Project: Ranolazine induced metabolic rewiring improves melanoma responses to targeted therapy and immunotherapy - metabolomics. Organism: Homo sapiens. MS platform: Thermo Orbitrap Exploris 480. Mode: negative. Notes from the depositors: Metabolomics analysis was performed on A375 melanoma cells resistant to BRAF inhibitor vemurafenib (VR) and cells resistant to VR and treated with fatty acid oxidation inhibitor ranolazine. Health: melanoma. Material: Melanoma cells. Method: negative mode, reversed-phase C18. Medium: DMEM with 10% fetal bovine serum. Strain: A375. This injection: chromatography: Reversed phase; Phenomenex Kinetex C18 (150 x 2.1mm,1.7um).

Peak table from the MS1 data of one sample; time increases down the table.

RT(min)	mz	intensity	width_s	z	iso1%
3.78	687.579	2.9e5	2	1	41
3.78	121.030	2.4e5	28	-	-
3.78	187.098	2.1e5	3	-	-
3.78	617.482	2.0e5	3	1	33
3.78	720.498	2.0e5	3	-	-
3.78	579.357	1.8e5	2	1	61
3.78	201.077	1.8e5	3	-	-
3.78	431.338	1.7e5	2	-	-
3.78	761.954	1.4e5	2	2	103
3.78	259.119	1.3e5	3	-	-
3.78	449.295	1.3e5	4	-	-
3.78	171.048	1.2e5	12	-	-
3.78	784.514	1.1e5	2	-	-
3.78	688.492	1.1e5	3	-	-
3.78	411.170	1.1e5	3	-	-
3.78	740.525	1.1e5	4	-	-
3.78	403.289	1.0e5	3	-	-
3.78	185.082	1.0e5	4	-	-
3.78	243.124	9.8e4	4	-	-
3.78	93.001	9.5e4	4	-	-
3.78	161.936	8.6e4	1	-	-
3.78	215.051	8.4e4	5	-	-
3.78	377.086	8.4e4	1	-	-
3.78	257.139	8.3e4	4	-	-
3.78	478.294	7.6e4	3	-	-
3.78	341.109	7.6e4	1	-	-
3.78	659.363	7.3e4	3	-	-
3.78	136.863	7.2e4	4	-	-
3.78	343.267	6.6e4	4	-	-
3.78	401.130	6.0e4	2	-	-
3.78	80.280	5.6e4	2	-	-
3.78	418.326	4.1e5	4	-	-
3.78	101.024	3.6e5	14	-	-
3.78	436.283	3.4e5	2	1	27
3.78	115.040	2.4e5	22	-	-
3.78	173.082	2.2e5	2	-	-
3.78	208.935	2.0e5	1	-	-
3.78	100.934	1.8e5	3	-	-
3.78	832.513	1.2e5	3	1	44
3.78	179.056	1.2e5	14	-	-
